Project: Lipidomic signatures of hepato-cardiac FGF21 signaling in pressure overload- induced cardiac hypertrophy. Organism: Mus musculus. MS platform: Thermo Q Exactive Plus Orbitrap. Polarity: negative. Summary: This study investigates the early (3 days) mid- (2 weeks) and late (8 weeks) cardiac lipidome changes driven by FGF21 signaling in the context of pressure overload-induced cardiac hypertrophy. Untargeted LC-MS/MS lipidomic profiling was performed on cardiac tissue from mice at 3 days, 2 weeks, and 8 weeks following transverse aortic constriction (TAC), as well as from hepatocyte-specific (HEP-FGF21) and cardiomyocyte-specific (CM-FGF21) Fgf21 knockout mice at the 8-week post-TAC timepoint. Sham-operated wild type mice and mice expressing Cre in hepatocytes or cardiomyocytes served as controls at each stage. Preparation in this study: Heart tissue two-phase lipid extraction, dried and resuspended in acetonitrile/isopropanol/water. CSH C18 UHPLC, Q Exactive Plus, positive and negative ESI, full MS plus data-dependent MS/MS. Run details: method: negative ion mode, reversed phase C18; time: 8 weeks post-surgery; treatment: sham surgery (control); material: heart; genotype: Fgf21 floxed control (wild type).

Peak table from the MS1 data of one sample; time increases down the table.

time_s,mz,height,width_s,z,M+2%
993,197.0023,8.8e4,354,-,-
993,307.0024,7.2e4,207,-,-
993,533.0427,7.0e4,61,-,-
993,563.0166,6.2e4,13,-,-
994,517.0310,6.9e4,32,-,-
994,230.9879,6.4e4,11,-,-
995,236.9300,1.5e5,113,-,-
995,182.9865,6.9e4,163,-,-
995,843.5940,6.8e4,15,-,-
995,609.0386,6.7e4,43,-,-
996,301.0119,8.8e4,51,-,-
996,232.9840,7.7e4,27,-,-
996,639.0295,6.5e4,17,-,-
996,427.0215,6.3e4,55,-,-
997,245.0039,6.2e4,12,-,-
998,172.8309,8.0e4,26,-,-
998,162.8379,6.0e4,30,-,-
999,279.1717,2.0e5,10,-,-
999,163.8391,1.7e5,8,-,-
999,321.0183,7.6e4,54,-,-
999,194.8526,6.8e4,8,-,-
999,625.0504,6.8e4,145,-,-
999,205.0975,6.0e4,7,-,-
999,230.1031,6.0e4,26,-,-
999,189.8605,7.3e4,12,-,-
999,220.8726,6.6e4,7,-,-
999,709.6475,6.5e4,4,-,-
1000,253.1194,1.5e5,9,-,-
1000,173.0709,6.1e4,3,-,-
1001,609.5583,1.4e5,9,1,-
1002,275.1406,6.3e4,7,-,-
1002,726.6467,6.1e4,7,-,-
1003,230.9313,1.1e5,36,-,-
1004,158.8919,2.8e5,8,-,-
1004,465.0181,8.6e4,188,-,-
1004,463.0229,7.7e4,96,-,-
1004,162.8873,6.8e4,74,-,-
1005,229.0090,9.5e4,98,-,-
1005,205.0086,7.0e4,14,-,-
1005,633.0374,6.4e4,15,-,-
1005,641.0452,6.4e4,141,-,-
1006,265.0108,9.3e4,7,-,-
1006,162.9977,9.2e4,134,-,-
1006,224.9952,7.7e4,153,-,-
1006,551.0337,7.1e4,147,-,-
1006,224.8798,1.1e5,24,-,-
1006,159.9776,6.6e4,14,-,-
1007,238.9321,7.5e4,56,-,-
1008,423.0083,7.4e4,247,-,-
1008,177.8879,7.3e4,30,-,-
1008,230.9881,7.2e4,15,-,-
1009,245.0042,7.3e4,47,-,-
1009,381.0202,6.8e4,55,-,-
1009,445.0123,6.6e4,12,-,-
1009,537.0185,6.4e4,18,-,-
1011,218.8771,1.0e5,6,-,-
1011,232.9296,6.8e4,36,-,-
1011,279.0065,5.9e4,65,-,-
1013,242.9057,1.6e5,60,-,-
1013,421.0123,6.8e4,41,-,-
1014,355.0203,1.7e5,105,-,-
1014,174.8275,7.1e4,9,-,-
1014,631.0418,6.5e4,16,-,-
1014,264.9909,7.4e4,149,-,-
1015,176.8584,3.4e5,24,-,-
1015,515.0521,6.3e4,61,-,-
1016,252.9906,6.2e4,84,-,-
1017,483.0090,6.2e4,26,-,-
1017,183.0087,6.1e4,13,-,-
1018,158.8919,2.7e5,29,-,-
1018,218.8773,1.1e5,12,-,-
1018,843.5939,1.1e5,129,-,-
1018,332.9985,8.0e4,139,-,-
1018,235.9306,7.3e4,53,-,-
1018,295.0014,6.8e4,81,-,-
1018,541.0511,6.0e4,71,-,-
1018,449.0238,6.0e4,42,-,-
1024,218.8773,9.3e4,6,-,-
1026,298.9963,6.5e4,59,-,-
1028,234.9293,1.1e5,65,-,-
1028,409.0510,7.4e4,7,-,-
1028,653.0454,6.1e4,54,-,-
1028,651.0488,6.0e4,15,-,-
1029,176.8584,2.9e5,17,-,-
1029,233.9304,1.2e5,63,-,-
1029,263.7725,6.7e4,89,-,-
1029,169.0071,6.2e4,86,-,-
1029,597.0191,6.1e4,50,-,-
1030,218.8772,7.9e4,3,-,-
1031,399.0106,6.8e4,25,-,-
1032,453.0185,6.7e4,70,-,-
1032,601.0312,6.1e4,45,-,-
1034,218.8774,9.4e4,11,-,-
1034,230.9882,6.5e4,5,-,-
1036,567.0287,6.1e4,70,-,-
1038,176.8585,3.1e5,97,-,-
1040,230.9874,6.9e4,10,-,-
1041,597.0557,6.8e4,19,-,-
1042,160.8409,6.2e4,119,-,-
1043,209.0037,9.6e4,23,-,-
1043,483.0457,7.9e4,64,-,-
1043,549.0380,7.2e4,94,-,-
1043,481.0133,6.7e4,39,-,-
1043,499.0408,6.1e4,13,-,-
1044,591.0480,6.4e4,21,-,-
1045,208.8485,1.9e5,69,-,-
1045,401.0060,8.3e4,10,-,-
1045,569.0245,6.4e4,37,-,-
1046,158.8919,2.5e5,10,-,-
1046,844.5969,6.4e4,72,-,-
1046,335.0141,6.0e4,63,-,-
1047,385.0315,6.5e4,38,-,-
1047,180.8894,5.9e4,43,-,-
1049,746.6154,1.4e5,47,-,-
1051,187.0966,6.6e4,154,-,-
1051,158.8919,2.2e5,7,-,-
1051,230.9881,7.5e4,7,-,-
1053,517.0313,6.2e4,37,-,-
1054,262.9952,8.4e4,117,-,-
1055,170.9864,1.3e5,374,-,-
1056,381.0203,6.9e4,30,-,-
1056,607.0600,6.2e4,26,-,-
1057,158.8919,2.2e5,4,-,-
1057,218.8773,9.4e4,18,-,-
1057,565.0493,8.9e4,50,-,-
1057,221.0242,6.9e4,119,-,-
1057,587.0360,6.7e4,21,-,-
1057,515.0517,6.0e4,5,-,-
1057,477.0182,7.0e4,11,-,-
1057,411.0947,6.0e4,23,-,-
1059,183.0089,6.2e4,5,-,-
1061,175.0867,6.0e4,25,-,-
1063,158.8919,2.0e5,6,-,-
1063,321.0183,8.2e4,107,-,-
1063,218.8773,7.4e4,5,-,-
1063,657.0571,7.0e4,46,-,-
1065,449.0070,6.3e4,3,-,-
1067,389.0062,7.0e4,80,-,-
1068,152.8854,9.3e4,110,-,-
1068,218.8773,7.4e4,7,-,-
1068,571.0414,6.8e4,35,-,-
1069,371.0153,8.8e4,87,-,-
1069,230.9877,8.3e4,5,-,-
1069,429.0372,6.7e4,110,-,-
1069,183.0083,6.6e4,12,-,-
1069,467.0342,6.3e4,24,-,-
1069,295.0015,6.1e4,25,-,-
1071,199.8503,1.1e5,16,-,-
1071,289.0120,9.2e4,121,-,-
1071,455.0144,7.8e4,146,-,-
1071,236.8686,6.3e4,6,-,-
1072,158.8919,1.9e5,16,-,-
1072,218.8771,7.1e4,6,-,-
1073,435.0279,6.0e4,45,-,-
1073,245.0043,6.6e4,25,-,-
1075,575.0533,6.0e4,23,-,-
1075,509.0444,6.7e4,158,-,-
1075,230.9881,6.5e4,9,-,-
1075,591.0480,6.4e4,52,-,-
1075,525.0562,6.4e4,12,-,-
1077,601.0310,6.0e4,85,-,-
1079,413.0262,7.5e4,153,-,-
1079,230.9882,7.0e4,3,-,-
1080,383.0157,1.0e5,70,-,-
1080,621.0385,8.0e4,146,-,-
1081,639.0660,6.1e4,23,-,-
1083,162.8380,6.5e4,75,-,-
1083,635.0543,6.2e4,41,-,-
1083,531.0101,6.0e4,7,-,-
1083,158.8919,1.9e5,5,-,-
1083,199.8503,8.8e4,7,-,-
1084,212.9974,8.9e4,103,-,-
1084,274.9961,7.6e4,65,-,-
1084,539.0350,7.0e4,77,-,-
1084,494.1069,6.1e4,10,-,-
1085,150.8884,2.2e5,119,-,-
1088,199.8503,9.2e4,12,-,-
1088,317.0069,7.7e4,35,-,-
1088,245.0043,7.2e4,39,-,-
1088,399.0269,6.8e4,73,-,-
1089,401.0428,6.6e4,30,-,-
1089,205.0087,5.9e4,50,-,-
1091,158.8919,1.9e5,6,-,-
1091,268.9858,7.3e4,190,-,-
1091,623.0543,6.0e4,93,-,-
1095,286.1413,6.6e4,166,-,-
1096,467.0341,6.0e4,55,-,-
1096,373.0110,1.2e5,115,-,-
1096,166.0499,6.0e4,32,-,-
1096,435.0080,5.9e4,34,-,-
1097,351.0093,1.1e5,72,-,-
1097,220.9838,7.4e4,158,-,-
1098,158.8919,1.7e5,9,-,-
1098,569.0245,6.0e4,59,-,-
1099,453.0185,6.6e4,58,-,-
1099,358.9958,6.4e4,28,-,-
1101,405.0173,1.1e5,271,-,-
1101,689.0634,6.1e4,8,-,-
1102,675.0476,6.9e4,103,-,-
1102,230.9880,6.7e4,6,-,-
